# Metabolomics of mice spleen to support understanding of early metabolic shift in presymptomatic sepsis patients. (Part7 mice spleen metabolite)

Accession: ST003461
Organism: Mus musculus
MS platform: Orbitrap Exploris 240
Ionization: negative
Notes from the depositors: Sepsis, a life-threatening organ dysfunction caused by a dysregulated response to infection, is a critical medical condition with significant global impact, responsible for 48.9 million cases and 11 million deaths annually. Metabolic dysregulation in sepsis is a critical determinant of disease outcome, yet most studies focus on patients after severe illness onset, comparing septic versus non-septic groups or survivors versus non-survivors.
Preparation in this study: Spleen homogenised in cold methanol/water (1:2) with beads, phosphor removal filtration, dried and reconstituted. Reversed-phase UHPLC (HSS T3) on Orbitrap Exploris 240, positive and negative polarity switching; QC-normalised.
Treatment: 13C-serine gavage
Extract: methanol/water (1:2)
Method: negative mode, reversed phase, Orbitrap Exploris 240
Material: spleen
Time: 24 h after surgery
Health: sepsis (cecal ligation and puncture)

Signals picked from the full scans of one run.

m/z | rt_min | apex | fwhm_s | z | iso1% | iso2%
381.155 | 5.45 | 2.1e5 | 3 | - | - | -
506.258 | 5.45 | 1.8e5 | 3 | - | - | -
274.141 | 5.45 | 1.6e5 | 3 | - | - | -
459.171 | 5.45 | 1.3e5 | 3 | - | - | -
673.353 | 5.45 | 1.3e5 | 2 | - | - | -
408.174 | 5.45 | 1.1e5 | 3 | - | - | -
471.051 | 5.45 | 9.3e4 | 3 | - | - | -
557.256 | 5.45 | 8.4e4 | 3 | - | - | -
383.151 | 5.45 | 8.0e4 | 3 | - | - | -
436.082 | 5.45 | 7.5e4 | 3 | - | - | -
461.022 | 5.45 | 6.9e4 | 3 | - | - | -
366.064 | 5.45 | 6.5e4 | 3 | - | - | -
245.114 | 5.47 | 5.5e5 | 3 | 1 | 11 | -
450.149 | 5.47 | 3.4e5 | 3 | 1 | 15 | -
379.024 | 5.47 | 2.9e5 | 3 | 1 | 14 | 24
378.016 | 5.47 | 2.3e5 | 3 | - | - | -
258.146 | 5.47 | 2.3e5 | 3 | - | - | -
357.214 | 5.47 | 1.6e5 | 3 | - | - | -
367.987 | 5.47 | 1.4e5 | 3 | - | - | -
403.964 | 5.47 | 1.2e5 | 3 | - | - | -
430.181 | 5.47 | 1.1e5 | 4 | - | - | -
481.079 | 5.47 | 9.2e4 | 3 | - | - | -
405.960 | 5.47 | 9.1e4 | 3 | - | - | -
235.109 | 5.47 | 9.0e4 | 3 | - | - | -
390.037 | 5.47 | 7.7e4 | 3 | - | - | -
478.948 | 5.47 | 7.1e4 | 3 | - | - | -
347.086 | 5.47 | 7.1e4 | 3 | - | - | -
132.868 | 5.48 | 2.8e5 | 11 | - | - | -
359.183 | 5.48 | 2.7e5 | 3 | - | - | -
138.907 | 5.48 | 9.3e4 | 9 | - | - | -
136.863 | 5.48 | 8.1e4 | 11 | - | - | -
351.144 | 5.48 | 7.5e4 | 3 | - | - | -
400.170 | 5.49 | 4.4e5 | 3 | - | - | -
340.128 | 5.49 | 2.1e5 | 3 | - | - | -
418.145 | 5.49 | 2.0e5 | 3 | - | - | -
681.297 | 5.49 | 1.7e5 | 3 | - | - | -
172.868 | 5.49 | 1.2e5 | 8 | - | - | -
386.118 | 5.49 | 9.6e4 | 3 | - | - | -
399.273 | 5.49 | 9.4e4 | 3 | - | - | -
112.040 | 5.49 | 9.1e4 | 4 | - | - | -
346.162 | 5.49 | 9.1e4 | 5 | - | - | -
317.045 | 5.50 | 5.5e5 | 2 | - | - | -
272.125 | 5.50 | 2.7e5 | 3 | - | - | -
475.983 | 5.50 | 1.1e5 | 4 | - | - | -
317.091 | 5.50 | 1.1e5 | 3 | - | - | -
307.016 | 5.50 | 1.0e5 | 3 | - | - | -
265.083 | 5.50 | 8.6e4 | 3 | - | - | -
273.055 | 5.50 | 8.1e4 | 3 | - | - | -
706.905 | 5.50 | 7.0e4 | 3 | - | - | -
363.050 | 5.50 | 6.4e4 | 3 | - | - | -
444.168 | 5.51 | 5.7e5 | 3 | - | - | -
528.268 | 5.51 | 4.0e5 | 3 | - | - | -
490.174 | 5.51 | 3.4e5 | 3 | - | - | -
352.101 | 5.51 | 2.6e5 | 3 | - | - | -
308.024 | 5.51 | 2.3e5 | 3 | - | - | -
776.359 | 5.51 | 2.3e5 | 4 | 1 | 33 | -
744.391 | 5.51 | 2.1e5 | 3 | - | - | -
503.101 | 5.51 | 1.4e5 | 3 | 1 | 28 | -
297.995 | 5.51 | 1.2e5 | 3 | - | - | -
443.161 | 5.51 | 1.1e5 | 2 | - | - | -
394.162 | 5.51 | 8.8e4 | 4 | - | - | -
187.109 | 5.51 | 7.5e4 | 6 | - | - | -
360.178 | 5.51 | 7.5e4 | 4 | - | - | -
330.167 | 5.51 | 6.8e4 | 2 | - | - | -
359.056 | 5.51 | 6.4e4 | 3 | - | - | -
445.176 | 5.52 | 4.9e5 | 3 | - | - | -
640.254 | 5.52 | 3.1e5 | 3 | 1 | 39 | -
459.210 | 5.52 | 2.7e5 | 3 | - | - | -
638.364 | 5.52 | 1.6e5 | 3 | 2 | 59 | -
455.214 | 5.52 | 1.4e5 | 5 | - | - | -
463.982 | 5.52 | 1.1e5 | 3 | - | - | -
302.080 | 5.52 | 9.4e4 | 3 | - | - | -
110.976 | 5.52 | 8.8e4 | 5 | - | - | -
447.178 | 5.52 | 8.7e4 | 3 | - | - | -
151.051 | 5.52 | 8.5e4 | 3 | - | - | -
199.007 | 5.52 | 8.2e4 | 9 | - | - | -
154.089 | 5.52 | 7.5e4 | 3 | - | - | -
299.992 | 5.52 | 6.5e4 | 4 | - | - | -
642.286 | 5.52 | 6.4e4 | 3 | - | - | -
357.052 | 5.53 | 5.4e5 | 3 | - | - | -
365.948 | 5.53 | 4.2e5 | 3 | 1 | 15 | 57
536.085 | 5.53 | 4.1e5 | 3 | 1 | 31 | -
89.024 | 5.53 | 4.0e5 | 93 | - | - | -
329.057 | 5.53 | 3.3e5 | 3 | - | - | -
572.062 | 5.53 | 2.9e5 | 2 | - | - | -
125.036 | 5.53 | 2.7e5 | 3 | - | - | -
267.080 | 5.53 | 2.1e5 | 4 | - | - | -
242.081 | 5.53 | 2.0e5 | 4 | - | - | -
486.938 | 5.53 | 1.4e5 | 3 | - | - | -
405.073 | 5.53 | 1.3e5 | 4 | - | - | -
341.008 | 5.53 | 1.2e5 | 3 | - | - | -
357.226 | 5.53 | 1.1e5 | 2 | - | - | -
331.115 | 5.53 | 9.8e4 | 5 | - | - | -
288.156 | 5.53 | 9.4e4 | 5 | - | - | -
401.924 | 5.53 | 9.4e4 | 3 | - | - | -
384.010 | 5.53 | 8.5e4 | 3 | - | - | -
388.173 | 5.53 | 7.3e4 | 3 | - | - | -
399.083 | 5.54 | 1.6e5 | 5 | - | - | -
162.982 | 5.54 | 1.4e5 | 30 | - | - | -
332.183 | 5.54 | 1.2e5 | 3 | - | - | -
373.981 | 5.54 | 6.9e4 | 3 | - | - | -
624.153 | 5.55 | 5.5e5 | 3 | 1 | 40 | -
436.118 | 5.55 | 4.4e5 | 3 | - | - | -
437.125 | 5.55 | 2.5e5 | 2 | - | - | -
482.123 | 5.55 | 1.8e5 | 2 | - | - | -
495.050 | 5.55 | 1.5e5 | 2 | - | - | -
301.152 | 5.55 | 1.2e5 | 5 | - | - | -
362.139 | 5.55 | 1.1e5 | 3 | - | - | -
300.066 | 5.55 | 9.5e4 | 5 | - | - | -
667.377 | 5.55 | 7.8e4 | 3 | - | - | -
328.152 | 5.55 | 7.5e4 | 3 | - | - | -
453.170 | 5.55 | 6.5e4 | 3 | - | - | -
419.047 | 5.56 | 5.6e5 | 3 | - | - | -
371.266 | 5.56 | 5.1e5 | 3 | - | - | -
452.229 | 5.56 | 3.3e5 | 2 | - | - | -
274.141 | 5.56 | 3.1e5 | 3 | - | - | -
329.220 | 5.56 | 2.8e5 | 3 | - | - | -
318.167 | 5.56 | 2.6e5 | 3 | - | - | -
375.225 | 5.56 | 2.6e5 | 3 | - | - | -
232.931 | 5.56 | 2.6e5 | 3 | - | - | -
188.942 | 5.56 | 2.4e5 | 3 | 1 | 16 | -
421.044 | 5.56 | 1.9e5 | 3 | - | - | -
316.151 | 5.56 | 1.7e5 | 4 | - | - | -
416.252 | 5.56 | 1.6e5 | 4 | - | - | -
229.937 | 5.56 | 1.4e5 | 3 | - | - | -
185.947 | 5.56 | 1.1e5 | 3 | - | - | -
143.952 | 5.56 | 1.1e5 | 3 | - | - | -
375.189 | 5.56 | 7.6e4 | 4 | - | - | -
723.308 | 5.56 | 7.5e4 | 5 | - | - | -
365.159 | 5.56 | 7.1e4 | 3 | - | - | -
191.020 | 5.56 | 7.0e4 | 3 | - | - | -
299.973 | 5.57 | 5.6e5 | 4 | 1 | 14 | 32
302.172 | 5.57 | 4.8e5 | 3 | - | - | -
289.944 | 5.57 | 4.1e5 | 3 | - | - | -
810.339 | 5.57 | 3.6e5 | 3 | 1 | 51 | -
384.078 | 5.57 | 3.5e5 | 4 | 1 | 20 | -
332.146 | 5.57 | 2.6e5 | 2 | - | - | -
467.933 | 5.57 | 2.5e5 | 4 | 1 | 26 | -
291.941 | 5.57 | 2.5e5 | 3 | - | - | -
497.064 | 5.57 | 2.4e5 | 3 | - | - | -
213.124 | 5.57 | 2.3e5 | 26 | 1 | 18 | -
418.039 | 5.57 | 2.2e5 | 3 | - | - | -
426.072 | 5.57 | 1.8e5 | 3 | - | - | -
583.119 | 5.57 | 1.6e5 | 3 | - | - | -
587.007 | 5.57 | 1.5e5 | 3 | - | - | -
318.010 | 5.57 | 1.4e5 | 3 | - | - | -
399.114 | 5.57 | 1.4e5 | 3 | - | - | -
661.135 | 5.57 | 1.4e5 | 3 | 1 | 39 | -
157.931 | 5.57 | 1.3e5 | 3 | - | - | -
294.030 | 5.57 | 1.2e5 | 3 | - | - | -
427.079 | 5.57 | 1.1e5 | 3 | - | - | -
315.168 | 5.57 | 1.1e5 | 6 | - | - | -
472.077 | 5.57 | 1.0e5 | 3 | - | - | -
496.055 | 5.57 | 9.9e4 | 4 | - | - | -
381.155 | 5.57 | 9.5e4 | 3 | - | - | -
404.666 | 5.57 | 7.9e4 | 3 | - | - | -
254.976 | 5.57 | 7.4e4 | 3 | - | - | -
175.942 | 5.57 | 7.1e4 | 3 | - | - | -
676.188 | 5.59 | 5.2e5 | 3 | 1 | 35 | -
361.105 | 5.59 | 4.7e5 | 3 | - | - | -
501.080 | 5.59 | 4.5e5 | 3 | 1 | 41 | 32
244.130 | 5.59 | 3.5e5 | 3 | - | - | -
302.136 | 5.59 | 3.2e5 | 3 | - | - | -
265.004 | 5.59 | 3.0e5 | 5 | - | - | -
466.111 | 5.59 | 2.1e5 | 3 | - | - | -
388.199 | 5.59 | 1.9e5 | 3 | - | - | -
359.194 | 5.59 | 1.7e5 | 3 | - | - | -
388.040 | 5.59 | 1.6e5 | 3 | - | - | -
337.008 | 5.59 | 1.5e5 | 3 | - | - | -
542.061 | 5.59 | 1.4e5 | 4 | - | - | -
304.134 | 5.59 | 1.4e5 | 3 | - | - | -
371.242 | 5.59 | 1.3e5 | 3 | - | - | -
315.100 | 5.59 | 1.1e5 | 3 | - | - | -
245.097 | 5.59 | 9.9e4 | 20 | - | - | -
377.989 | 5.59 | 8.8e4 | 5 | - | - | -
480.247 | 5.59 | 8.6e4 | 3 | - | - | -
395.170 | 5.59 | 8.1e4 | 3 | - | - | -
322.979 | 5.59 | 7.5e4 | 5 | - | - | -
473.187 | 5.59 | 6.7e4 | 3 | - | - | -
384.002 | 5.60 | 1.6e5 | 3 | - | - | -
584.120 | 5.60 | 1.4e5 | 3 | - | - | -
347.037 | 5.60 | 1.4e5 | 3 | - | - | -
371.977 | 5.60 | 1.4e5 | 3 | - | - | -
845.438 | 5.60 | 1.1e5 | 2 | - | - | -
373.974 | 5.60 | 1.1e5 | 3 | - | - | -
455.932 | 5.60 | 9.3e4 | 5 | - | - | -
466.242 | 5.60 | 8.4e4 | 3 | - | - | -
354.999 | 5.60 | 8.3e4 | 5 | - | - | -
579.096 | 5.60 | 7.4e4 | 3 | - | - | -
372.985 | 5.60 | 7.4e4 | 3 | - | - | -
586.117 | 5.60 | 6.6e4 | 3 | - | - | -
374.981 | 5.60 | 6.6e4 | 3 | - | - | -
382.006 | 5.61 | 4.2e5 | 3 | - | - | -
534.297 | 5.61 | 3.9e5 | 3 | - | - | -
553.293 | 5.61 | 3.8e5 | 3 | 2 | 59 | -
322.154 | 5.61 | 2.3e5 | 3 | - | - | -
600.373 | 5.61 | 2.0e5 | 3 | - | - | -
349.173 | 5.61 | 1.1e5 | 3 | - | - | -
298.965 | 5.61 | 1.0e5 | 5 | - | - | -
631.241 | 5.61 | 9.6e4 | 3 | - | - | -
